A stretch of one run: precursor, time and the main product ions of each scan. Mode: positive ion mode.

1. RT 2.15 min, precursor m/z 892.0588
622.0287 [100]; 271.0300 [54]; 623.0367 [24]; 156.0113 [19]; 272.0342 [12]; 558.0222 [7]; 227.9265 [6]; 540.0020 [6];
456.9901 [5]; 455.9876 [5]; 541.0038 [5]; 155.9823 [4]; 267.1240 [4]; 157.0056 [4]

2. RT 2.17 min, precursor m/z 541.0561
271.0308 [100]; 156.0108 [31]; 272.0367 [14]; 157.0097 [5]; 273.0315 [4]; 470.4377 [4]; 538.9559 [4]; 474.5098 [4];
475.0273 [3]; 498.0496 [3]; 149.9596 [3]; 267.1187 [3]; 295.0791 [3]; 231.0920 [3]

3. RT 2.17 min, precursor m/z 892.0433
622.0309 [100]; 271.0298 [60]; 156.0108 [23]; 623.0333 [20]; 558.0128 [8]; 273.0287 [7]; 475.9892 [6]; 272.0328 [6];
212.9172 [4]; 540.0049 [4]; 267.1592 [4]; 270.9389 [4]; 536.4674 [4]; 290.0492 [4]

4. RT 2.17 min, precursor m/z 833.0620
293.0144 [100]; 563.0291 [17]; 829.0338 [15]; 396.9467 [11]; 583.2452 [11]; 311.0254 [10]; 342.1079 [9]; 636.5041 [9];
609.0201 [8]; 612.2905 [8]; 669.8447 [7]; 518.5358 [7]; 562.1382 [7]; 582.4547 [7]

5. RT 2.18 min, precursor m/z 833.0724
293.0170 [100]; 271.0307 [28]; 563.0518 [26]; 294.0132 [25]; 295.0123 [23]; 597.0042 [15]; 565.0396 [11]; 336.9953 [10];
463.8818 [10]; 566.0399 [10]; 292.9786 [9]; 524.9815 [8]; 564.0215 [8]; 602.2202 [8]

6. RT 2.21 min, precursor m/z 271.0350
156.0104 [100]; 108.0436 [18]; 157.0123 [8]; 116.0274 [6]; 92.0490 [4]; 158.0058 [3]; 177.9728 [2]

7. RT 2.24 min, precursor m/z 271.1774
156.0104 [100]; 108.0424 [17]; 157.0126 [9]; 116.0276 [6]; 84.9627 [5]; 92.0514 [5]; 158.0076 [5]; 245.0222 [3];
120.0554 [3]; 174.0231 [3]; 177.0087 [3]; 241.9900 [3]; 107.0881 [3]; 157.8210 [3]

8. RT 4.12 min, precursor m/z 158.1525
158.1536 [100]; 102.0904 [13]; 106.9953 [13]; 115.9641 [10]; 124.9905 [10]; 104.0079 [7]; 130.0292 [7]; 133.9657 [7];
139.0936 [6]

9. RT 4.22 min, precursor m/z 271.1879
271.1884 [100]; 265.0202 [12]; 259.7231 [9]; 191.9366 [8]; 159.0617 [7]

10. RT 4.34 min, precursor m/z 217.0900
211.0118 [100]; 206.9833 [79]; 161.0696 [74]; 164.0183 [70]; 183.0630 [63]; 158.0838 [60]; 183.0998 [58]; 135.0047 [56];
118.9102 [44]; 181.0805 [42]; 192.9904 [42]; 174.9978 [40]; 203.0630 [37]

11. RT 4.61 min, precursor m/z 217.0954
193.0031 [100]; 178.0014 [73]; 199.1865 [73]; 198.1221 [71]; 121.0652 [68]; 184.0085 [66]; 169.9863 [59]; 173.0092 [59];
162.0773 [56]; 195.1269 [54]; 186.9927 [46]; 146.9933 [44]; 201.0515 [44]

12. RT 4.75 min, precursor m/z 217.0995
217.1031 [100]; 183.0242 [11]; 211.0166 [11]; 145.9096 [8]; 177.0154 [7]; 149.0222 [4]; 131.1490 [4]; 212.0108 [4];
192.9961 [4]

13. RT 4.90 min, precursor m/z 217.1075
217.1068 [100]; 149.0245 [14]; 193.0018 [11]; 206.0307 [10]; 183.0141 [8]; 131.0010 [7]; 206.0046 [7]; 171.0312 [6];
161.0621 [6]; 143.9965 [5]; 211.0086 [5]; 192.0511 [5]

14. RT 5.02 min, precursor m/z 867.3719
453.1689 [100]; 454.1645 [33]; 437.1939 [17]; 455.1677 [14]; 572.0433 [8]; 188.1509 [8]; 323.2636 [8]; 228.0431 [7];
298.9445 [7]; 806.0029 [7]; 292.9240 [7]; 628.2000 [7]; 565.0668 [6]; 708.9102 [6]

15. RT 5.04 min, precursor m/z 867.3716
453.1715 [100]; 454.1696 [47]; 455.1715 [41]; 437.1965 [27]; 713.1743 [13]; 658.2069 [12]; 665.2221 [12]; 650.7591 [11];
496.0451 [10]; 312.0457 [10]; 579.1794 [10]; 410.9749 [9]; 349.0736 [9]; 351.0441 [9]

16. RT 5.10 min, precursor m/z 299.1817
299.1842 [100]; 253.1768 [17]; 134.0853 [12]; 191.0182 [10]; 280.0210 [9]; 247.1528 [8]; 268.2093 [8]; 197.0093 [8];
289.1146 [8]; 139.0068 [7]; 297.2392 [7]; 181.0393 [7]; 245.0383 [7]; 248.9828 [7]

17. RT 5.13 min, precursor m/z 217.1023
217.1058 [100]; 211.0153 [12]; 165.0048 [11]; 159.1109 [8]; 148.0424 [8]; 165.9839 [8]; 193.0719 [7]; 121.9802 [6];
174.9866 [6]; 145.0460 [5]; 193.9755 [5]

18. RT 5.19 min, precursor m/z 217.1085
211.0126 [100]; 105.0407 [37]; 193.0390 [36]; 165.0086 [32]

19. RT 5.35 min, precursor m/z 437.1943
437.1954 [100]; 403.0193 [12]; 276.9924 [10]; 288.9332 [10]; 183.0033 [8]; 188.9517 [8]; 395.2198 [8]; 341.0966 [8];
189.9046 [8]; 194.0157 [7]; 291.1103 [6]; 432.0144 [6]; 435.2779 [6]; 355.1277 [5]

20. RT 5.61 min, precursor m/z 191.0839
191.0853 [100]; 189.0699 [17]; 101.0241 [11]; 77.0624 [10]; 144.0452 [8]; 153.0659 [8]; 168.1001 [7]; 116.0544 [5];
167.0495 [5]

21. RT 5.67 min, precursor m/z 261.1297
261.1309 [100]; 237.0284 [9]; 237.9757 [9]; 254.1182 [7]; 176.0234 [7]; 143.0198 [6]; 251.1995 [6]; 209.9938 [6];
259.0808 [5]

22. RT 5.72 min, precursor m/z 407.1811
407.1828 [100]; 133.0777 [9]; 227.0302 [8]; 321.9920 [8]; 98.9885 [8]; 323.0351 [8]; 189.9909 [7]; 249.0806 [7];
350.6549 [7]; 349.1891 [7]; 368.9939 [7]; 149.0961 [6]; 298.1650 [5]; 337.0194 [5]

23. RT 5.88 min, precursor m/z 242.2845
242.2814 [100]; 172.0191 [10]; 153.1636 [10]; 204.0117 [9]; 177.0226 [9]; 165.0910 [8]; 239.7710 [6]; 109.0658 [5];
170.9862 [5]

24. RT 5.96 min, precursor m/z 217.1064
217.1057 [100]; 192.9980 [10]; 160.1034 [9]; 116.0014 [7]; 172.0665 [6]; 186.0296 [6]; 160.0750 [5]; 160.9945 [5];
183.0206 [5]

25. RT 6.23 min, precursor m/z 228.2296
228.2305 [100]; 225.0446 [11]; 224.0776 [9]; 150.9562 [8]; 173.0810 [8]; 140.0708 [8]; 157.0966 [8]; 132.0074 [7];
179.0213 [7]; 181.0415 [7]; 197.0717 [7]; 95.0854 [5]; 102.0878 [5]; 210.2195 [5]

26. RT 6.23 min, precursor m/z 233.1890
233.1895 [100]; 217.1558 [21]; 161.1375 [15]; 178.9747 [12]; 174.1426 [10]; 191.0407 [9]; 193.0006 [9]; 191.0242 [8];
210.1320 [8]; 81.0346 [7]; 202.1320 [7]; 150.0461 [7]; 202.7797 [5]; 212.0100 [5]

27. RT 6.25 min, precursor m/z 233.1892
233.1877 [100]; 217.1634 [15]; 198.0895 [9]; 219.1366 [9]; 102.9655 [8]; 193.0906 [8]; 201.0336 [7]; 218.1641 [6];
187.0246 [5]; 221.0361 [5]; 163.1044 [5]

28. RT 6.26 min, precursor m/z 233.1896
233.1884 [100]; 190.9645 [13]; 217.1564 [12]; 193.9804 [10]; 224.0406 [8]; 169.0907 [7]; 218.1613 [7]; 211.1262 [6];
223.1347 [6]; 128.0615 [6]; 210.1322 [6]; 97.0672 [6]; 158.9951 [6]; 186.9356 [6]

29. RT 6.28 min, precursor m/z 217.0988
217.1017 [100]; 193.0014 [11]; 177.0043 [6]; 203.1016 [5]

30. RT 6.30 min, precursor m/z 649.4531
649.4534 [100]; 478.1278 [11]; 295.0285 [10]; 324.2308 [10]; 410.8262 [9]; 646.3921 [9]; 568.5324 [9]; 191.1422 [8];
364.9792 [8]; 495.2421 [8]; 335.1903 [8]; 351.2186 [8]; 622.9119 [8]; 300.0461 [7]

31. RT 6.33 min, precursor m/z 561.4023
561.3980 [100]; 260.0289 [7]; 344.1298 [7]; 359.0421 [6]; 247.0829 [6]; 319.2225 [6]; 177.0605 [6]; 260.8536 [6];
424.1106 [6]; 373.9468 [5]; 313.3240 [5]; 393.1873 [5]; 469.2076 [5]; 451.1470 [4]

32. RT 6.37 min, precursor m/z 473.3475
473.3480 [100]; 136.9323 [16]; 375.1031 [8]; 259.9831 [7]; 331.9778 [7]; 471.3856 [7]; 400.9584 [7]; 301.0895 [7];
467.1000 [7]; 170.0908 [6]; 331.2173 [6]; 401.2351 [6]; 204.9418 [6]; 279.1423 [6]

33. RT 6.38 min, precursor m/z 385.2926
385.2946 [100]; 355.7100 [10]; 277.1491 [9]; 232.9594 [8]; 258.9767 [8]; 383.1119 [7]; 365.1248 [6]; 383.1635 [5];
324.2211 [5]; 107.0943 [5]; 217.0779 [5]; 267.0394 [5]

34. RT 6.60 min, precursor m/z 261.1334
140.9711 [100]; 177.0093 [79]; 198.0445 [71]; 192.9944 [65]; 81.0730 [59]; 125.0929 [56]; 224.9725 [53]; 233.0728 [53];
244.1127 [47]

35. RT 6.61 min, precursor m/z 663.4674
663.4688 [100]; 622.0209 [10]; 436.4765 [9]; 184.0717 [8]; 619.0262 [8]; 258.8500 [7]; 133.0649 [7]; 164.9292 [7];
445.0687 [7]; 550.5294 [7]; 250.0604 [7]; 217.0743 [6]; 260.0358 [6]; 473.9690 [6]

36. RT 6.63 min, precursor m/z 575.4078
575.4102 [100]; 504.1294 [14]; 304.0871 [12]; 177.0250 [10]; 349.1812 [9]; 233.0178 [9]; 482.8280 [8]; 440.9183 [8];
217.9232 [7]; 524.3247 [7]; 339.0925 [6]; 376.1146 [6]; 402.9721 [6]; 543.6962 [6]

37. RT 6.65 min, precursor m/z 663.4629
663.4672 [100]; 593.0158 [7]; 318.9535 [7]; 115.0854 [6]; 563.1733 [6]; 179.0475 [6]; 452.0620 [6]; 596.5350 [6];
639.2932 [5]; 302.0357 [5]; 184.0702 [4]; 240.0894 [4]; 298.8633 [4]; 369.0997 [4]

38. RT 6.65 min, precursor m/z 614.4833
614.4892 [100]; 287.9492 [69]; 287.9872 [65]; 312.9012 [59]; 375.1582 [53]; 133.0829 [51]; 171.9461 [51]; 371.2161 [49];
519.3148 [49]; 524.2771 [47]; 239.1090 [43]; 340.0759 [43]; 574.2946 [43]; 325.0229 [41]

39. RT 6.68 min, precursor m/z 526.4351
327.2052 [100]; 133.0818 [88]; 526.4285 [74]; 89.0593 [72]; 258.8648 [60]; 413.0416 [58]; 431.9657 [56]; 341.3674 [51];
524.3652 [51]; 387.2532 [49]; 491.0666 [49]; 242.1638 [47]; 328.2029 [44]; 81.0326 [42]

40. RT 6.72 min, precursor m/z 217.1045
217.1034 [100]; 133.9344 [8]; 151.9313 [8]; 155.0379 [8]; 133.9577 [6]

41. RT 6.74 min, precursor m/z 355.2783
355.2835 [100]; 338.3763 [8]; 332.3070 [6]; 117.0760 [6]; 277.0559 [5]; 353.1938 [5]; 143.0887 [5]; 146.0959 [5];
185.0399 [5]; 147.0839 [5]; 118.0740 [4]; 340.3707 [4]; 205.0185 [4]; 213.1266 [4]

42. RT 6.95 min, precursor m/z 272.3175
270.3183 [100]; 269.1902 [37]; 221.1476 [29]; 272.3216 [19]; 207.0268 [18]

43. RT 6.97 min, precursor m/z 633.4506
633.4595 [100]; 379.3486 [11]; 133.0864 [9]; 101.0487 [8]; 417.2527 [7]; 424.1975 [7]; 305.0428 [7]; 312.8635 [6];
384.0811 [6]; 509.2207 [6]; 347.1639 [6]; 615.3488 [6]; 264.9425 [5]; 619.2948 [5]

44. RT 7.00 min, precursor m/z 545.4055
545.4000 [100]; 397.1064 [12]; 173.0207 [8]; 277.1852 [8]; 168.9960 [7]; 134.1071 [6]; 521.1088 [6]; 172.9559 [5];
465.0435 [5]; 408.1285 [5]; 165.0526 [4]; 321.8687 [4]; 423.2080 [4]; 293.0275 [4]

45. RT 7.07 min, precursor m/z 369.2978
369.3003 [100]; 245.9422 [11]; 367.2236 [7]; 99.0156 [7]; 259.0495 [7]; 227.0264 [6]; 309.1462 [6]; 221.0775 [6];
193.0411 [5]; 246.9542 [5]; 204.9776 [5]; 367.2822 [5]

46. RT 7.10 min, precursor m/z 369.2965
369.2998 [100]; 342.1042 [6]; 335.1669 [5]; 297.9858 [5]; 344.0477 [5]; 317.2125 [4]; 253.0869 [3]; 324.3214 [3];
337.1648 [3]; 313.9455 [3]; 367.2310 [3]; 297.0821 [3]; 242.1699 [3]; 314.1616 [3]

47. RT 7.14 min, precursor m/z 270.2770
270.2784 [100]; 228.2368 [25]; 85.0995 [7]; 83.0852 [5]; 116.1062 [5]; 247.8654 [4]; 224.2037 [3]

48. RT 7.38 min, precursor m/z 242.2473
242.2456 [100]; 84.0818 [9]; 85.0982 [5]; 99.0462 [4]; 139.1150 [3]

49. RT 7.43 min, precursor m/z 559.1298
559.1343 [100]; 258.0195 [10]; 543.4066 [9]; 268.9792 [8]; 331.0041 [8]; 535.0194 [8]; 428.6687 [7]; 192.0106 [7];
255.0774 [7]; 150.0683 [7]; 348.2092 [7]; 388.1715 [7]; 358.1256 [6]; 373.0937 [6]

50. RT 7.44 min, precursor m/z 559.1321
559.1362 [100]; 373.1076 [13]; 223.0569 [9]; 349.2021 [7]; 384.9283 [6]; 556.9326 [6]; 557.3448 [5]; 302.0563 [4];
371.1078 [4]; 374.1178 [4]; 497.9593 [4]; 111.0366 [4]; 226.0429 [4]; 359.2112 [4]

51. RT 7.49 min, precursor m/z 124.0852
124.0861 [100]; 83.0621 [5]

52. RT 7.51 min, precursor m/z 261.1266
230.6579 [100]

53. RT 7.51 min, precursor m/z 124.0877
124.0860 [100]; 124.0396 [15]; 123.0955 [6]; 123.9651 [5]

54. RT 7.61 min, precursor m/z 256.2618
256.2623 [100]; 84.0840 [10]; 204.9468 [7]; 239.0956 [6]; 197.0619 [5]

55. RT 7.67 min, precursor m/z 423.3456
423.3437 [100]; 167.0629 [10]; 162.9874 [9]; 329.1765 [9]; 293.1380 [8]; 139.1098 [7]; 261.0032 [7]; 265.2528 [7];
177.0880 [6]; 190.9342 [6]; 389.0102 [6]; 249.1524 [6]; 167.1369 [5]; 420.3107 [5]

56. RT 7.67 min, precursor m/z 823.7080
423.3473 [100]; 424.3158 [11]; 424.3654 [11]; 378.7659 [11]; 293.2298 [10]; 423.2614 [8]; 206.0187 [8]; 364.8786 [8];
821.5795 [8]; 342.9733 [8]; 740.0533 [8]; 779.0366 [8]; 321.8314 [7]; 478.3471 [7]

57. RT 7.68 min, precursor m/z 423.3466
423.3404 [100]; 123.0837 [11]; 251.1332 [7]; 406.1998 [7]; 99.0424 [7]; 99.0918 [7]; 192.0733 [6]; 147.1141 [6];
421.2611 [6]; 135.1161 [6]; 305.2340 [5]; 386.0659 [5]; 217.1219 [4]

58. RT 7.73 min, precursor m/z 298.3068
256.2654 [100]; 257.2691 [25]; 258.2605 [12]; 296.2910 [11]; 283.1523 [7]; 107.0487 [6]; 253.1772 [5]; 231.8957 [4];
84.0799 [4]; 159.1112 [4]; 187.1078 [4]; 257.2396 [4]; 183.0774 [3]

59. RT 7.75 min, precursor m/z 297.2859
256.2626 [100]; 257.2681 [17]; 257.2402 [6]; 97.0991 [4]; 156.9651 [4]; 295.1532 [4]; 150.0998 [4]; 109.1017 [3];
242.1252 [3]; 155.1059 [3]; 239.0703 [3]; 239.1010 [3]; 254.9641 [3]; 276.0400 [3]

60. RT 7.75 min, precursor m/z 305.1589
305.1596 [100]; 303.1586 [7]; 266.1735 [6]; 203.8714 [5]; 213.0860 [5]; 244.1404 [4]

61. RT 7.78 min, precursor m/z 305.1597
305.1573 [100]; 289.1551 [12]; 303.1761 [7]; 303.1347 [6]; 225.1371 [4]; 167.9885 [4]

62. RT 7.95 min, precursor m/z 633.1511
633.1566 [100]; 357.0656 [11]; 373.0959 [8]; 299.0615 [8]; 447.1159 [7]; 394.0044 [7]; 281.0490 [7]; 371.0967 [6];
301.0504 [5]; 302.1148 [5]; 466.3091 [5]; 115.0787 [5]; 259.9194 [5]; 266.0233 [5]

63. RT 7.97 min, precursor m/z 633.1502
633.1476 [100]; 373.0970 [23]; 374.0968 [10]; 301.0603 [7]; 371.0927 [6]; 372.1006 [6]; 108.0847 [6]; 356.0688 [6];
465.2955 [6]; 144.0768 [5]; 333.1682 [5]; 363.0382 [5]; 225.0577 [5]; 191.0110 [4]

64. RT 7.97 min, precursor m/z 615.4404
615.4460 [100]; 543.7703 [8]; 355.0797 [8]; 245.9313 [7]; 268.9869 [7]; 185.9532 [6]; 519.4540 [6]; 163.0767 [6];
306.1333 [6]; 602.0146 [6]; 299.0636 [6]; 172.9629 [5]; 413.1802 [5]; 473.0571 [5]

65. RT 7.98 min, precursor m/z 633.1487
633.1490 [100]; 372.0965 [14]; 226.0502 [12]; 225.0585 [11]; 285.0102 [11]; 107.9670 [10]; 213.1069 [9]; 631.4476 [8];
374.0891 [8]; 625.3969 [8]; 371.1136 [7]; 316.0793 [7]; 462.0774 [7]; 262.9919 [7]

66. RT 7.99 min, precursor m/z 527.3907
527.3959 [100]; 340.1432 [5]; 345.1655 [5]; 490.1507 [4]; 257.1903 [4]; 132.9870 [3]; 198.8548 [3]; 340.2918 [3];
264.9876 [3]; 269.1335 [3]; 335.1810 [3]; 525.2626 [3]; 503.9993 [3]; 445.0988 [2]

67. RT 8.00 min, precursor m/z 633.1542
633.1498 [100]; 631.3918 [14]; 571.7886 [13]; 283.2633 [12]; 139.0862 [9]; 205.0370 [9]; 325.9918 [9]; 207.2046 [8];
214.1139 [8]; 309.2827 [7]; 354.2548 [7]; 225.0594 [6]; 361.0431 [6]; 423.3216 [6]

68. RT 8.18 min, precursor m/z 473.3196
361.1964 [100]; 473.3187 [96]; 417.2578 [75]; 249.0680 [51]; 305.1299 [50]; 362.1982 [30]; 418.2591 [19]; 306.1393 [10];
91.0756 [5]; 250.0466 [5]; 419.2568 [5]; 363.2015 [5]; 165.0107 [4]; 173.0375 [4]

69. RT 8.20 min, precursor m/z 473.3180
361.1920 [100]; 473.3199 [74]; 249.0656 [40]; 305.1285 [40]; 417.2560 [27]; 418.2580 [20]; 362.1939 [12]; 361.1501 [8];
471.3308 [7]; 283.1073 [5]; 117.0676 [5]; 410.8859 [5]; 306.1337 [5]; 456.4305 [4]

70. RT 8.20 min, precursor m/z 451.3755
451.3801 [100]; 244.8494 [10]; 346.1054 [9]; 138.1181 [8]; 233.2342 [8]; 93.0701 [7]; 184.8892 [6]; 176.9984 [6];
385.1879 [6]; 436.4120 [5]; 239.1580 [5]; 351.2535 [5]; 142.9635 [5]

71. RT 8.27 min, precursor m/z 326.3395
326.3418 [100]; 284.2921 [9]; 285.3095 [9]; 159.9717 [7]; 181.1009 [7]; 195.0991 [5]; 261.8898 [5]; 306.9822 [5];
226.1097 [5]; 210.8772 [4]

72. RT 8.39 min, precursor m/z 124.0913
115.9643 [100]; 107.0630 [55]; 83.0599 [47]

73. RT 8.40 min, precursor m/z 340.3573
340.3545 [100]; 338.3445 [11]; 83.0803 [8]; 321.3214 [8]; 127.1431 [8]; 338.2128 [8]; 93.0785 [6]; 223.1285 [6];
338.3180 [5]; 227.1314 [5]; 338.2704 [5]; 185.8925 [4]

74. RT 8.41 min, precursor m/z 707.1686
707.1702 [100]; 446.1247 [5]; 223.0659 [5]; 268.9962 [5]; 373.0880 [5]; 372.1064 [4]; 108.0884 [4]; 117.0924 [4];
299.0582 [4]; 179.1081 [3]; 445.1212 [3]; 227.0394 [3]; 243.1292 [3]; 305.9857 [3]

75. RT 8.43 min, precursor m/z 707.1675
707.1709 [100]; 357.0678 [6]; 373.0872 [6]; 299.0877 [5]; 446.1342 [5]; 175.0809 [5]; 190.9010 [5]; 430.0797 [5];
195.1816 [4]; 233.9383 [4]; 259.8464 [4]; 167.0541 [4]; 303.1005 [4]; 169.0513 [4]

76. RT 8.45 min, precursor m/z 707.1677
707.1694 [100]; 267.0056 [10]; 162.9037 [9]; 493.3279 [8]; 299.0640 [8]; 115.0762 [8]; 227.0361 [8]; 356.0828 [7];
448.1222 [7]; 137.0686 [7]; 152.1208 [7]; 301.0282 [7]; 360.0164 [7]; 268.0021 [7]

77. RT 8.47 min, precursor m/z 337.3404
240.2312 [100]; 111.0682 [55]; 303.1990 [37]; 335.1745 [36]; 163.1047 [34]; 107.9690 [33]; 243.1658 [33]; 84.0840 [31];
202.0298 [30]; 254.2327 [30]; 226.2169 [28]; 263.1720 [28]; 281.1349 [28]; 321.3311 [25]

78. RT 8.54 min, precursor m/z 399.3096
399.3065 [100]; 377.9922 [21]; 115.9643 [12]; 397.2904 [11]; 239.1001 [10]; 209.9183 [9]; 203.0465 [8]; 163.0749 [8];
397.3241 [7]; 311.2877 [7]; 118.9589 [6]; 358.9933 [6]; 97.0577 [6]; 379.3016 [6]

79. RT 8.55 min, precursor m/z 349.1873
349.1822 [100]; 141.1542 [9]; 126.0232 [6]; 326.9038 [6]; 236.8949 [6]; 85.0994 [5]

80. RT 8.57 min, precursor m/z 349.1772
189.0959 [100]; 231.0651 [84]; 347.1856 [80]; 199.0931 [67]; 212.1973 [57]; 107.0491 [51]; 190.9123 [51]; 143.0829 [37];
225.1093 [37]

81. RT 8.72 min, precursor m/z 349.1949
349.1913 [100]; 347.1772 [8]; 191.1793 [7]; 330.9802 [6]; 231.1556 [6]; 180.0716 [5]

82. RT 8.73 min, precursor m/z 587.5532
587.5486 [100]; 586.0496 [20]; 585.4741 [9]; 245.1447 [7]; 558.0093 [7]; 322.1591 [6]; 180.1073 [5]; 240.8875 [5];
178.8991 [5]; 123.0401 [5]; 109.1008 [4]; 493.9923 [4]; 585.7291 [4]; 208.0013 [4]

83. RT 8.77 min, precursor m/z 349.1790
349.1810 [100]; 347.2127 [6]; 291.1134 [5]; 107.9657 [4]; 333.2007 [4]; 181.1020 [4]; 113.0584 [4]; 210.0675 [4];
151.0988 [3]; 347.2797 [3]; 90.9761 [3]

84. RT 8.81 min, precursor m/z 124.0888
124.0863 [100]; 83.0619 [2]; 108.0413 [1]; 84.0542 [1]

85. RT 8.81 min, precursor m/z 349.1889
349.1848 [100]; 128.1054 [10]; 101.0601 [6]; 262.0441 [6]; 347.1675 [6]; 122.0928 [6]; 211.1271 [6]; 333.1598 [6];
219.1743 [5]; 135.0806 [4]; 329.1934 [4]; 307.1602 [4]

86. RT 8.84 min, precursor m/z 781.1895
781.1844 [100]; 371.1040 [11]; 299.0608 [9]; 301.0607 [9]; 215.1490 [8]; 90.0494 [7]; 195.1625 [7]; 288.0134 [6];
87.0422 [6]; 372.0869 [6]; 225.0489 [6]; 337.1452 [6]; 356.0676 [6]; 779.6496 [6]

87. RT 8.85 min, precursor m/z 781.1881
781.1851 [100]; 299.0573 [11]; 223.0612 [11]; 445.1198 [9]; 357.0861 [9]; 177.1156 [8]; 306.2451 [8]; 444.9102 [7];
539.1688 [7]; 285.0088 [7]; 372.1674 [7]; 700.9735 [7]; 305.8712 [6]; 504.1134 [6]

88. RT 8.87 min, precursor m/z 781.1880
781.1916 [100]; 553.5997 [13]; 356.0658 [11]; 117.0922 [10]; 357.0678 [10]; 127.1479 [9]; 652.4382 [9]; 108.0876 [9];
342.2673 [9]; 420.7686 [9]; 225.0499 [8]; 371.1015 [8]; 717.9223 [8]; 123.1135 [8]

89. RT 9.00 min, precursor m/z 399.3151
397.2924 [100]; 155.1172 [93]; 397.2720 [72]; 257.9823 [63]; 352.9566 [60]; 230.1114 [51]; 334.8341 [49]; 173.9517 [47];
184.9762 [44]; 187.1452 [44]; 207.0978 [42]; 373.9304 [40]

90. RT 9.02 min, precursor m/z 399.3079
399.3053 [100]; 367.9975 [14]; 212.9126 [8]; 310.8146 [6]; 338.3326 [6]; 149.9846 [6]; 207.0270 [6]; 287.0833 [6];
117.9566 [6]; 180.9142 [6]; 131.0736 [6]; 353.0916 [6]; 99.0436 [5]; 233.0604 [5]

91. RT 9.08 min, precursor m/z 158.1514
158.1543 [100]; 99.0801 [8]; 132.9558 [7]; 114.0548 [7]; 102.0896 [6]; 133.9692 [5]; 135.9651 [5]

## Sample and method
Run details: blank injection
